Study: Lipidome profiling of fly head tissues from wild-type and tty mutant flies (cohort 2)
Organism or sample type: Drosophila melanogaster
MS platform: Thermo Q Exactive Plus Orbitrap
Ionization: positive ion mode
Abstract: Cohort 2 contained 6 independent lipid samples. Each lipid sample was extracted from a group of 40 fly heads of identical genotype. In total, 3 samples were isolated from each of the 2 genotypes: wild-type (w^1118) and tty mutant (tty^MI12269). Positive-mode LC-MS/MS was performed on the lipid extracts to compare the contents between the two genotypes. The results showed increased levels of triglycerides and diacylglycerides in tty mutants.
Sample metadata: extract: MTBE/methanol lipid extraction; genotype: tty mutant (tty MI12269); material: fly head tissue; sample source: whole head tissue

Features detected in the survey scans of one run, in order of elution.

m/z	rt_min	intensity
746.628	15.20	1.1e6
705.543	15.20	6.6e5
810.717	15.20	5.3e5
860.733	15.20	4.8e5
771.570	15.20	4.7e5
725.636	15.20	4.3e5
774.732	15.20	3.7e5
757.701	15.20	3.7e5
892.795	15.20	2.9e5
842.691	15.20	2.8e5
867.783	15.20	2.0e5
815.673	15.20	1.8e5
774.624	15.20	1.7e5
799.642	15.20	1.5e5
920.826	15.20	1.4e5
804.706	15.21	1.2e6
727.565	15.21	3.2e5
927.787	15.21	2.8e5
848.732	15.21	2.6e5
906.811	15.21	2.3e5
867.704	15.21	2.3e5
686.503	15.21	1.9e5
831.726	15.21	1.9e5
729.589	15.21	1.8e5
755.558	15.21	1.6e5
440.381	15.22	4.7e5
866.779	15.22	3.9e5
811.721	15.22	3.5e5
751.653	15.22	2.2e5
875.852	15.22	1.4e5
814.670	15.22	1.3e5
727.583	15.23	1.2e6
430.258	15.23	7.3e5
797.587	15.23	4.1e5
783.715	15.23	4.0e5
765.599	15.23	3.8e5
718.593	15.23	3.6e5
762.649	15.23	3.5e5
804.670	15.23	2.8e5
693.602	15.23	2.0e5
1099.614	15.23	1.5e5
743.558	15.23	1.3e5
739.664	15.25	1.2e6
879.567	15.25	2.3e5
838.524	15.25	1.5e5
798.638	15.25	1.4e5
754.603	15.26	3.4e5
732.561	15.26	3.3e5
772.644	15.26	2.5e5
740.638	15.26	2.0e5
332.331	15.26	1.8e5
886.748	15.27	1.6e5
877.768	15.27	1.3e5
750.649	15.28	7.5e5
594.943	15.28	1.9e5
893.798	15.28	1.6e5
731.558	15.29	7.9e5
500.370	15.29	2.9e5
807.689	15.29	2.7e5
773.647	15.29	1.4e5
416.243	15.29	1.4e5
876.763	15.30	1.9e5
813.491	15.30	1.4e5
862.748	15.31	1.0e6
453.393	15.31	2.7e5
703.584	15.32	1.1e6
465.393	15.32	9.2e5
787.662	15.32	7.8e5
765.679	15.32	7.3e5
753.599	15.32	6.5e5
825.816	15.32	5.9e5
806.686	15.32	5.1e5
714.640	15.32	4.3e5
776.639	15.32	3.3e5
830.722	15.32	3.2e5
824.732	15.32	3.0e5
459.423	15.32	2.0e5
521.439	15.32	1.5e5
378.357	15.32	1.4e5
868.706	15.32	1.4e5
812.487	15.33	3.4e5
628.623	15.34	1.9e5
889.767	15.34	1.7e5
818.722	15.34	1.2e6
757.573	15.34	5.8e5
701.639	15.34	4.5e5
776.664	15.34	3.6e5
826.819	15.34	3.3e5
844.737	15.34	3.2e5
851.751	15.34	2.7e5
491.409	15.34	2.5e5
779.615	15.34	2.1e5
891.783	15.34	1.8e5
800.561	15.34	1.4e5
823.602	15.36	3.0e5
402.227	15.36	2.1e5
888.763	15.36	2.1e5
813.657	15.36	1.7e5
889.868	15.36	1.4e5
802.763	15.37	4.8e5
